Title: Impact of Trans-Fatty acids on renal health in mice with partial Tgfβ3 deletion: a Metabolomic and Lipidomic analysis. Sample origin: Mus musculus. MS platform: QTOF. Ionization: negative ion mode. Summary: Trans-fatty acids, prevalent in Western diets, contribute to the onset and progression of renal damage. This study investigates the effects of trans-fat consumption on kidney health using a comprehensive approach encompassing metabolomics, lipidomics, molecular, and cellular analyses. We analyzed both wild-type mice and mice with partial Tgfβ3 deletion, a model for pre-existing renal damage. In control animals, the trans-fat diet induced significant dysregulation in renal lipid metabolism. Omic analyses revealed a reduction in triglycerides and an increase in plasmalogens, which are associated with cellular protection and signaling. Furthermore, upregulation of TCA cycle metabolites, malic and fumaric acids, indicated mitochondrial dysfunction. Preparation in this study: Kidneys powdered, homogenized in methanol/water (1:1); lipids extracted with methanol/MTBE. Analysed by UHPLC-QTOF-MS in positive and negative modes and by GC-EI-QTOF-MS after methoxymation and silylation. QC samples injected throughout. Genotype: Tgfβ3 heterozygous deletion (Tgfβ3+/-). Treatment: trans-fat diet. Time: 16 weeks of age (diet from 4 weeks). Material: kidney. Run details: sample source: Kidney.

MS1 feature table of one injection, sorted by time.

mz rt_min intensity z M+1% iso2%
818.628 18.61 2.2e3 - - -
967.102 18.61 1.3e3 - - -
760.434 18.61 9.8e2 - - -
797.654 18.63 1.6e3 - - -
236.952 18.64 1.4e3 - - -
993.649 18.66 2.5e3 1 66 -
1052.690 18.66 1.5e3 1 68 -
924.672 18.66 1.5e3 - - -
393.172 18.66 1.1e3 - - -
1005.605 18.66 1.0e3 - - -
1095.932 18.66 1.0e3 - - -
225.915 18.66 1.0e3 - - -
177.956 18.66 9.7e2 - - -
1003.603 18.68 1.8e3 - - -
789.623 18.68 1.1e3 - - -
987.631 18.68 1.0e3 - - -
150.962 18.68 9.4e2 - - -
783.515 18.69 3.5e3 - - -
810.683 18.69 9.7e2 - - -
1002.598 18.71 1.7e3 - - -
958.622 18.71 1.2e3 - - -
166.994 18.71 1.1e3 - - -
848.653 18.71 9.9e2 - - -
219.967 18.73 2.0e3 - - -
860.635 18.73 1.8e3 - - -
793.420 18.73 1.6e3 - - -
812.473 18.74 2.6e3 1 50 -
225.916 18.74 1.3e3 - - -
775.557 18.74 1.0e3 - - -
798.657 18.74 9.4e2 - - -
784.518 18.76 1.9e3 - - -
757.519 18.76 1.4e3 1 54 -
798.494 18.76 1.4e3 - - -
1061.635 18.76 1.0e3 - - -
835.679 18.76 9.9e2 - - -
792.416 18.78 3.1e3 - - -
794.414 18.78 2.4e3 1 42 -
788.466 18.79 1.3e3 - - -
988.622 18.79 1.2e3 - - -
444.019 18.79 9.6e2 - - -
68.996 18.81 1.1e3 - - -
123.878 18.83 9.8e2 - - -
1126.168 18.84 2.4e3 - - -
61.989 18.84 1.1e3 - - -
669.622 18.88 1.0e3 - - -
767.538 18.88 9.5e2 - - -
376.949 18.91 9.6e2 - - -
1098.189 18.93 1.1e3 - - -
861.643 18.94 1.0e3 - - -
201.896 18.94 9.4e2 - - -
756.590 18.96 1.4e3 - - -
94.994 18.96 9.4e2 - - -
836.573 18.98 1.2e3 - - -
211.918 18.98 1.1e3 - - -
877.700 18.99 2.8e3 1 72 -
777.556 18.99 1.1e3 - - -
790.546 18.99 1.1e3 - - -
682.592 19.03 3.8e3 1 67 50
774.556 19.03 2.5e3 1 65 -
646.614 19.03 2.5e3 1 41 -
771.482 19.03 1.4e3 1 64 86
938.933 19.03 9.5e2 - - -
760.606 19.04 1.8e3 - - -
860.636 19.04 1.7e3 - - -
762.583 19.04 1.0e3 - - -
263.867 19.04 9.5e2 - - -
839.584 19.06 9.4e2 - - -
712.646 19.08 3.4e3 1 48 -
1124.169 19.08 2.5e3 - - -
920.649 19.08 1.3e3 - - -
818.067 19.09 1.0e3 - - -
681.058 19.11 1.7e3 - - -
294.182 19.11 9.4e2 - - -
1028.124 19.13 1.1e3 - - -
913.662 19.14 2.1e3 - - -
533.021 19.14 1.8e3 - - -
765.623 19.14 1.1e3 - - -
779.541 19.18 2.3e3 - - -
769.507 19.18 1.5e3 1 57 71
828.459 19.18 1.0e3 - - -
697.611 19.18 9.5e2 - - -
914.666 19.19 1.4e3 - - -
818.432 19.19 1.1e3 - - -
1118.138 19.21 1.2e3 - - -
123.878 19.21 9.8e2 - - -
447.974 19.23 2.7e3 - - -
1110.175 19.24 1.8e3 - - -
1112.172 19.24 1.7e3 - - -
1100.146 19.24 1.7e3 1 93 -
413.001 19.24 1.3e3 - - -
221.025 19.26 1.0e3 - - -
295.991 19.29 1.6e3 - - -
1097.195 19.29 1.2e3 - - -
150.962 19.29 9.4e2 - - -
255.010 19.31 1.5e3 - - -
1115.145 19.33 1.6e3 - - -
1113.170 19.33 1.1e3 - - -
255.941 19.36 1.4e3 - - -
1088.158 19.36 1.0e3 - - -
207.970 19.38 1.0e3 - - -
